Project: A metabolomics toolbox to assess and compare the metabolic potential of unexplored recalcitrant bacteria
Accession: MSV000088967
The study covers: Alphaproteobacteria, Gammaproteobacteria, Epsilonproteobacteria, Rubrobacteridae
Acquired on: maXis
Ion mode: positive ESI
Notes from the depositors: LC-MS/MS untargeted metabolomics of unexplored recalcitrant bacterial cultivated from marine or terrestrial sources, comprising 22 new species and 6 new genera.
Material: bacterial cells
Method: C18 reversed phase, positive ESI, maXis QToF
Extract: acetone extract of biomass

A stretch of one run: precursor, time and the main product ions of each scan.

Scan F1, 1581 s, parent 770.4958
727.4814 1705 | 728.4857 1150
729.4880 337 | 736.5018 9999
737.0035 8900 | 737.5051 4218
738.0073 1389 | 738.5079 346

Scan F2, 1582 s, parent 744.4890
714.4889 1567 | 714.9904 475
742.0284 313 | 742.5233 370
744.4891 9999

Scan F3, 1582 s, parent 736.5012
309.2796 250 | 310.2826 64
736.5024 9999

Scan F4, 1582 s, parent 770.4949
727.4822 1316 | 728.4847 787
729.4888 220 | 736.5013 9999
737.0034 8857 | 737.5049 3921
738.0067 1345 | 738.5076 388

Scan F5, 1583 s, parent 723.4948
283.2651 63 | 309.2792 193
310.2831 82 | 688.4725 83
688.9751 73 | 692.4774 162
692.9785 119 | 723.4941 9999

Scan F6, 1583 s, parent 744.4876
714.4875 1186 | 714.9940 228
742.0275 240 | 742.5226 256
744.4888 9999

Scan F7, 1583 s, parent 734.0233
271.1522 1293 | 287.1476 620
309.2794 9999 | 310.2828 2162
315.1794 659 | 551.3920 540
595.4189 547 | 655.4411 564
683.4702 524 | 701.4798 544
727.4954 538 | 734.0243 997

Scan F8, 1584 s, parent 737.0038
271.1518 67 | 309.2798 165
310.2830 66 | 737.0044 9999

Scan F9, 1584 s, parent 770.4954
727.4822 1048 | 728.4854 557
736.5015 9999 | 737.0035 8588
737.5051 4257 | 738.0069 1454
738.5089 312

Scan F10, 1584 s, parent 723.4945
283.2633 64 | 309.2791 246
310.2823 72 | 692.4739 77
723.4929 9999

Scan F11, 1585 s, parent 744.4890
714.4890 850 | 714.9907 255
742.0255 263 | 742.5185 159
744.4886 9999

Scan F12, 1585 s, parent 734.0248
227.1251 568 | 271.1516 1283
287.1462 672 | 309.2788 9999
310.2822 2184 | 315.1784 684
507.3642 555 | 551.3914 578
595.4172 556 | 611.4116 531
639.4436 573 | 655.4368 540
683.4703 664 | 727.4952 608
734.0218 781

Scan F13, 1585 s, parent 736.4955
271.1518 75 | 309.2791 340
310.2828 88 | 736.5024 9999

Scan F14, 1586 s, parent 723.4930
283.2634 80 | 309.2797 269
310.2830 52 | 723.4940 9999

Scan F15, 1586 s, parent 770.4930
727.4826 670 | 728.4860 408
736.5014 9999 | 737.0032 8505
737.5048 3964 | 738.0067 1399
738.5075 391

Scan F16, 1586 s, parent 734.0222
271.1515 1465 | 287.1467 647
309.2789 9999 | 310.2822 2137
315.1781 611 | 318.2531 622
595.4164 568 | 639.4444 687
699.4641 580 | 727.4953 685
734.0247 821

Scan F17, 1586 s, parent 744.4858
714.4898 839 | 714.9886 206
742.0318 237 | 742.4999 140
742.5334 161 | 744.4892 9999

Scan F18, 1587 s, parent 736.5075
271.1519 73 | 309.2794 347
310.2834 104 | 736.5025 9999

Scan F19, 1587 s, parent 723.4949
283.2637 88 | 309.2796 191
723.4941 9999

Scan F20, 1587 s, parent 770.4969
727.4838 761 | 728.4860 467
736.5027 9999 | 737.0044 8280
737.5060 3899 | 738.0078 1428
738.5092 345

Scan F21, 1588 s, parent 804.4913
101.0713 390 | 736.5021 9999
737.0038 8100 | 737.5045 3994
738.0062 1424 | 738.5060 338

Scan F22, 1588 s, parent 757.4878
309.2793 542 | 723.4941 9999
723.9956 8554 | 724.4985 3982
724.9987 1150 | 725.4986 394
755.5383 593

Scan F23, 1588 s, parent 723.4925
283.2638 88 | 309.2799 152
723.4941 9999

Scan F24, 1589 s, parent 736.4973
271.1518 67 | 309.2791 273
310.2826 70 | 736.5018 9999

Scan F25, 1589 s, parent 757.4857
309.2786 223 | 723.4938 9999
723.9952 8056 | 724.4965 3764
724.9980 1240 | 725.5011 378
755.5386 474

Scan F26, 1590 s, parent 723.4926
283.2640 100 | 309.2795 115
723.4941 9999

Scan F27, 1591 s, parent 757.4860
723.4934 9999 | 723.9946 8241
724.4966 4045 | 724.9980 1394
725.5003 312 | 755.5352 368

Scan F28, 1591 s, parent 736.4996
309.2789 163 | 736.5013 9999

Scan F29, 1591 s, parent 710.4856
283.2646 218 | 309.2795 395
667.4345 166 | 677.4694 156
677.9720 199 | 708.4636 833
708.9664 680 | 710.4863 9999

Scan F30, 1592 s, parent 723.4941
283.2638 104 | 309.2795 103
723.4939 9999

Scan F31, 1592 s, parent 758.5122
723.4927 7802 | 723.9943 6796
724.4959 3064 | 724.9974 928
725.4990 249 | 756.0347 228
756.5348 179 | 758.5137 9999

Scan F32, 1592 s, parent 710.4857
283.2641 145 | 309.2794 326
677.4710 220 | 677.9697 146
708.4623 615 | 708.9638 412
710.4864 9999

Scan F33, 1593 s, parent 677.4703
642.4487 216 | 674.9962 333
675.4843 354 | 677.4708 9999

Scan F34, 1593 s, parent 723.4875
283.2634 104 | 309.2793 85
723.4930 9999

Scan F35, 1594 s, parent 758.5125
309.2788 114 | 723.4935 1498
723.9953 1440 | 724.4960 615
724.9986 249 | 756.0386 96
758.5146 9999

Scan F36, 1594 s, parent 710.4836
265.9631 136 | 283.2607 109
309.2792 137 | 677.4697 278
677.9720 184 | 678.4743 108
708.4648 561 | 708.9651 484
710.4851 9999

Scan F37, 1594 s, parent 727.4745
692.4773 122 | 692.9771 74
724.4977 376 | 724.9985 2712
725.4996 958 | 727.4820 9999

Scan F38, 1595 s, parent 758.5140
309.2791 132 | 723.4941 500
723.9948 429 | 724.4971 223
724.9988 91 | 758.5150 9999

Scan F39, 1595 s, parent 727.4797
692.4759 71 | 692.9771 152
724.4987 280 | 724.9987 1908
725.4999 734 | 727.4820 9999

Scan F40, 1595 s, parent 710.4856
677.4707 669 | 677.9727 289
678.4745 179 | 708.4630 642
708.9642 577 | 710.4858 9999

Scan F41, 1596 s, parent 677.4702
674.9969 268 | 675.4963 277
677.4705 9999

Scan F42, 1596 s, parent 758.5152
309.2797 178 | 723.4936 105
723.9950 70 | 758.5152 9999

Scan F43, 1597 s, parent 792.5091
727.4821 438 | 758.5149 9999
759.0170 8603 | 759.5179 4216
760.0197 1194 | 760.5205 285

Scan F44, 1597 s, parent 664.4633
662.4607 134 | 664.4628 9999

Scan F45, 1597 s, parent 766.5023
705.5018 215 | 706.5048 148
727.4819 4777 | 728.4854 1822
729.4905 222 | 730.4761 181
730.9789 241 | 736.5023 1699
737.0049 569 | 764.0359 311
764.5302 291 | 766.5024 9999

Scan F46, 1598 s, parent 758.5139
309.2793 181 | 310.2830 52
758.5150 9999

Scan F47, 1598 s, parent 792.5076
758.5153 9999 | 759.0170 9350
759.5186 4287 | 760.0199 1553
760.5216 462

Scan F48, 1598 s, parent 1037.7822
727.4982 269 | 755.5234 140
1037.7838 9999

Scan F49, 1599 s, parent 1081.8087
90.9767 124 | 226.9518 150
758.5161 172 | 759.0187 209
771.5230 181 | 772.5212 140
799.5547 227 | 800.5565 127
1081.8094 9999

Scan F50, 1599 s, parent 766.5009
727.4826 2483 | 728.4854 813
736.5016 1043 | 737.0031 474
764.0419 238 | 764.5306 236
766.5021 9999

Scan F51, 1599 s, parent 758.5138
309.2791 193 | 310.2835 58
758.5142 9999

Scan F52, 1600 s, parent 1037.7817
727.4952 109 | 728.5025 77
755.5256 114 | 756.5305 68
758.5117 74 | 759.0168 86
799.5134 57 | 1037.7828 9999

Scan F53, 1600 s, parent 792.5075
727.4835 224 | 758.5148 9999
759.0168 8891 | 759.5182 4328
760.0195 1493 | 760.5211 371

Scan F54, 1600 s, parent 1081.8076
226.9515 68 | 758.5176 131
759.0158 95 | 771.5209 239
772.5253 128 | 799.5528 253
800.5522 124 | 871.5746 58
885.5939 63 | 1079.8427 62
1081.8098 9999

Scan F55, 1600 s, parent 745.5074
283.2644 72 | 309.2790 274
714.4897 79 | 743.5044 160
745.5072 9999

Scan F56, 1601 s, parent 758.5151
271.1519 55 | 309.2793 201
310.2826 53 | 758.5153 9999

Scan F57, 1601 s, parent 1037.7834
727.4960 138 | 728.5024 82
755.5279 124 | 758.5169 56
759.0182 68 | 799.5176 52
827.5490 78 | 841.5640 61
1037.7834 9999

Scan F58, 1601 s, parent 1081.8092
758.5172 145 | 759.0154 78
771.5231 226 | 772.5255 121
799.5530 284 | 800.5549 116
871.5761 77 | 885.5898 71
1081.8096 9999

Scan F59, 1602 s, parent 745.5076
309.2798 192 | 743.5056 99
745.5066 9999

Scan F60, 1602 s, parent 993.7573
711.5020 81 | 758.5144 334
759.0145 244 | 759.5159 126
993.7567 9999
